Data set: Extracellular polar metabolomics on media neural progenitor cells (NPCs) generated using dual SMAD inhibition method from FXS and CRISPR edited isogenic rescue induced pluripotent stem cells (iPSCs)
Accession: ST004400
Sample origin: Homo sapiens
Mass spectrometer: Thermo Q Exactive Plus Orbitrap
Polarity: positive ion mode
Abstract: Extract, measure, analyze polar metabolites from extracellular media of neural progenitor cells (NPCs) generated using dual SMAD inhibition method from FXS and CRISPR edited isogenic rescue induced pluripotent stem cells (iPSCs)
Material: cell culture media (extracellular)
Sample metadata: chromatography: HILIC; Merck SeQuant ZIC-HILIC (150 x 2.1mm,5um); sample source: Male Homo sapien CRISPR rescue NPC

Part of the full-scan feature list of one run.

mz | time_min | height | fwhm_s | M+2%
288.253 | 2.07 | 1.8e5 | 19 | -
716.967 | 2.07 | 1.7e5 | 12 | -
691.450 | 2.07 | 1.6e5 | 13 | -
772.500 | 2.07 | 1.4e5 | 7 | -
746.487 | 2.07 | 1.1e5 | 10 | -
717.885 | 2.07 | 9.8e4 | 10 | -
709.376 | 2.07 | 9.4e4 | 16 | -
685.600 | 2.07 | 9.3e4 | 13 | -
733.478 | 2.07 | 9.0e4 | 19 | -
228.196 | 2.09 | 3.0e5 | 22 | -
284.206 | 2.09 | 1.9e5 | 7 | -
732.562 | 2.09 | 1.1e5 | 14 | -
283.117 | 2.09 | 1.0e5 | 7 | -
755.572 | 2.09 | 8.4e4 | 13 | -
690.951 | 2.09 | 6.8e4 | 14 | -
223.154 | 2.12 | 1.9e5 | 9 | -
511.328 | 2.12 | 1.3e5 | 14 | -
756.492 | 2.12 | 1.2e5 | 19 | -
95.086 | 2.12 | 9.5e4 | 22 | -
420.201 | 2.12 | 9.1e4 | 7 | -
443.272 | 2.14 | 2.9e5 | 10 | -
465.285 | 2.14 | 2.6e5 | 10 | -
487.299 | 2.14 | 1.8e5 | 7 | -
423.275 | 2.14 | 1.5e5 | 14 | -
752.393 | 2.14 | 1.1e5 | 10 | -
768.501 | 2.14 | 1.1e5 | 23 | -
251.185 | 2.14 | 1.1e5 | 6 | -
868.510 | 2.14 | 9.8e4 | 7 | -
137.096 | 2.14 | 7.9e4 | 6 | -
509.312 | 2.14 | 7.9e4 | 9 | -
421.259 | 2.17 | 4.1e5 | 10 | -
736.432 | 2.17 | 4.0e5 | 10 | -
399.246 | 2.17 | 3.1e5 | 10 | -
780.458 | 2.17 | 2.4e5 | 10 | -
740.461 | 2.17 | 2.1e5 | 12 | -
401.261 | 2.17 | 1.5e5 | 13 | -
190.126 | 2.17 | 1.5e5 | 12 | -
377.233 | 2.17 | 1.5e5 | 10 | -
467.301 | 2.17 | 1.3e5 | 46 | -
781.507 | 2.17 | 9.2e4 | 16 | -
101.060 | 2.17 | 6.8e4 | 22 | -
692.406 | 2.19 | 4.8e5 | 12 | -
200.164 | 2.19 | 4.3e5 | 10 | -
652.411 | 2.19 | 3.9e5 | 14 | -
696.436 | 2.19 | 2.8e5 | 16 | -
123.081 | 2.19 | 2.3e5 | 16 | -
542.336 | 2.19 | 2.2e5 | 14 | -
586.362 | 2.19 | 1.8e5 | 13 | -
379.249 | 2.19 | 1.7e5 | 10 | -
824.484 | 2.19 | 1.4e5 | 12 | -
601.037 | 2.19 | 1.3e5 | 10 | -
390.732 | 2.19 | 7.8e4 | 9 | -
608.385 | 2.21 | 5.0e5 | 13 | -
760.460 | 2.21 | 4.1e5 | 14 | -
782.473 | 2.21 | 3.2e5 | 14 | -
527.660 | 2.21 | 2.6e5 | 13 | -
571.687 | 2.21 | 2.2e5 | 13 | -
512.985 | 2.21 | 2.2e5 | 12 | -
498.310 | 2.21 | 1.5e5 | 12 | -
183.102 | 2.21 | 1.2e5 | 10 | -
258.242 | 2.21 | 1.2e5 | 12 | -
784.487 | 2.21 | 1.1e5 | 20 | -
109.101 | 2.21 | 9.7e4 | 20 | -
169.086 | 2.21 | 8.0e4 | 14 | -
121.101 | 2.21 | 7.0e4 | 9 | -
828.514 | 2.21 | 6.9e4 | 14 | -
230.248 | 2.24 | 3.4e5 | 10 | -
557.011 | 2.24 | 2.6e5 | 13 | -
804.486 | 2.24 | 2.3e5 | 13 | -
826.499 | 2.24 | 1.3e5 | 22 | -
97.992 | 2.24 | 7.9e4 | 10 | -
155.107 | 2.24 | 6.5e4 | 6 | -
562.343 | 2.26 | 5.0e5 | 16 | -
516.301 | 2.26 | 4.5e5 | 10 | -
274.274 | 2.26 | 2.2e5 | 13 | -
244.190 | 2.26 | 1.7e5 | 9 | -
496.303 | 2.26 | 1.5e5 | 9 | -
287.081 | 2.26 | 1.1e5 | 6 | -
196.133 | 2.26 | 9.9e4 | 24 | -
226.180 | 2.29 | 4.6e5 | 9 | -
540.330 | 2.29 | 3.4e5 | 12 | -
472.275 | 2.29 | 3.1e5 | 12 | -
304.248 | 2.29 | 2.0e5 | 10 | -
209.138 | 2.29 | 1.1e5 | 9 | -
301.285 | 2.29 | 1.1e5 | 9 | -
128.954 | 2.29 | 8.4e4 | 23 | -
518.317 | 2.31 | 3.1e5 | 23 | -
343.295 | 2.31 | 2.5e5 | 10 | -
193.143 | 2.31 | 1.2e5 | 7 | -
188.143 | 2.31 | 9.0e4 | 12 | -
550.343 | 2.31 | 7.0e4 | 6 | -
197.165 | 2.33 | 2.3e5 | 10 | -
165.031 | 2.33 | 1.8e5 | 9 | -
156.138 | 2.33 | 1.4e5 | 10 | -
265.111 | 2.33 | 1.1e5 | 7 | -
462.212 | 2.33 | 8.5e4 | 6 | -
327.201 | 2.36 | 4.0e5 | 53 | -
428.249 | 2.36 | 1.9e5 | 11 | -
221.170 | 2.36 | 1.8e5 | 14 | -
371.227 | 2.36 | 1.3e5 | 37 | -
335.130 | 2.36 | 9.6e4 | 13 | -
129.066 | 2.36 | 6.5e4 | 16 | -
212.164 | 2.38 | 1.3e5 | 7 | -
578.338 | 2.38 | 1.2e5 | 10 | -
169.072 | 2.38 | 9.3e4 | 17 | -
170.065 | 2.38 | 8.6e4 | 13 | -
261.121 | 2.38 | 8.5e4 | 6 | -
165.102 | 2.38 | 6.7e4 | 10 | -
144.113 | 2.38 | 6.3e4 | 10 | -
116.071 | 2.41 | 3.6e5 | 189 | -
306.263 | 2.41 | 2.2e5 | 6 | -
188.037 | 2.41 | 1.8e5 | 7 | -
172.133 | 2.41 | 1.7e5 | 16 | -
384.222 | 2.41 | 1.6e5 | 37 | -
186.112 | 2.41 | 1.4e5 | 26 | -
453.343 | 2.41 | 1.4e5 | 6 | -
128.107 | 2.41 | 1.3e5 | 13 | -
236.035 | 2.41 | 1.1e5 | 16 | -
418.264 | 2.41 | 1.1e5 | 6 | -
105.111 | 2.41 | 1.0e5 | 13 | -
102.055 | 2.41 | 9.0e4 | 23 | -
178.133 | 2.41 | 7.8e4 | 10 | -
194.081 | 2.43 | 4.1e5 | 7 | -
256.175 | 2.43 | 3.1e5 | 7 | -
446.259 | 2.43 | 3.0e5 | 14 | -
133.086 | 2.43 | 2.9e5 | 47 | -
389.257 | 2.43 | 1.8e5 | 59 | -
215.978 | 2.43 | 1.6e5 | 11 | -
211.180 | 2.43 | 1.1e5 | 49 | -
599.379 | 2.43 | 9.5e4 | 27 | -
166.086 | 2.43 | 8.9e4 | 11 | -
402.233 | 2.45 | 3.1e5 | 7 | -
161.165 | 2.45 | 2.5e5 | 47 | -
417.252 | 2.45 | 2.3e5 | 21 | -
495.220 | 2.45 | 2.1e5 | 28 | -
643.405 | 2.45 | 1.8e5 | 26 | -
177.112 | 2.45 | 1.5e5 | 31 | -
505.304 | 2.45 | 1.5e5 | 28 | -
222.112 | 2.45 | 1.2e5 | 30 | -
158.117 | 2.45 | 1.2e5 | 11 | -
253.128 | 2.45 | 9.9e4 | 9 | -
666.390 | 2.45 | 9.3e4 | 11 | -
126.091 | 2.45 | 9.2e4 | 19 | -
122.096 | 2.45 | 9.2e4 | 14 | -
142.086 | 2.45 | 8.8e4 | 13 | -
178.114 | 2.45 | 8.5e4 | 14 | -
192.138 | 2.48 | 3.1e5 | 30 | -
296.135 | 2.48 | 2.5e5 | 13 | -
577.365 | 2.48 | 1.7e5 | 16 | -
445.287 | 2.48 | 1.6e5 | 30 | -
547.337 | 2.48 | 1.2e5 | 14 | -
174.149 | 2.48 | 9.9e4 | 17 | -
405.199 | 2.48 | 9.1e4 | 7 | -
144.138 | 2.48 | 9.0e4 | 13 | -
622.363 | 2.48 | 8.7e4 | 11 | -
114.130 | 2.50 | 5.1e5 | 14 | -
114.101 | 2.50 | 3.4e5 | 17 | -
114.055 | 2.50 | 3.3e5 | 24 | -
212.118 | 2.50 | 2.9e5 | 120 | -
356.191 | 2.50 | 2.8e5 | 21 | -
532.295 | 2.50 | 2.3e5 | 18 | -
137.059 | 2.50 | 2.2e5 | 20 | -
503.311 | 2.50 | 2.0e5 | 8 | -
382.279 | 2.50 | 1.8e5 | 27 | -
204.138 | 2.50 | 1.7e5 | 26 | -
373.226 | 2.50 | 1.6e5 | 26 | -
539.246 | 2.50 | 1.4e5 | 33 | -
498.239 | 2.50 | 1.4e5 | 10 | -
101.108 | 2.50 | 1.2e5 | 10 | -
454.212 | 2.50 | 1.1e5 | 10 | -
172.152 | 2.52 | 3.3e5 | 24 | -
254.159 | 2.52 | 3.1e5 | 8 | -
680.405 | 2.52 | 2.1e5 | 18 | -
488.270 | 2.52 | 1.8e5 | 23 | -
555.353 | 2.52 | 1.8e5 | 23 | -
701.334 | 2.52 | 1.8e5 | 21 | -
546.311 | 2.52 | 1.7e5 | 18 | -
156.984 | 2.52 | 1.2e5 | 11 | -
789.387 | 2.52 | 1.2e5 | 23 | -
175.144 | 2.52 | 1.1e5 | 16 | -
279.159 | 2.52 | 1.1e5 | 29 | -
590.337 | 2.52 | 1.1e5 | 28 | -
431.267 | 2.52 | 1.0e5 | 26 | -
343.215 | 2.52 | 9.8e4 | 7 | -
548.327 | 2.55 | 4.7e5 | 26 | -
267.144 | 2.55 | 3.9e5 | 24 | -
534.311 | 2.55 | 1.9e5 | 14 | -
182.033 | 2.55 | 1.8e5 | 11 | -
489.313 | 2.55 | 1.7e5 | 26 | -
252.144 | 2.55 | 1.5e5 | 58 | -
200.184 | 2.55 | 1.3e5 | 31 | -
533.841 | 2.55 | 1.3e5 | 13 | -
156.113 | 2.55 | 9.5e4 | 14 | -
91.055 | 2.57 | 4.8e5 | 21 | -
79.055 | 2.57 | 3.8e5 | 13 | -
112.076 | 2.57 | 1.6e5 | 26 | -
481.298 | 2.57 | 1.6e5 | 20 | -
144.048 | 2.57 | 1.5e5 | 13 | -
181.026 | 2.57 | 1.4e5 | 8 | -
296.036 | 2.57 | 1.3e5 | 14 | -
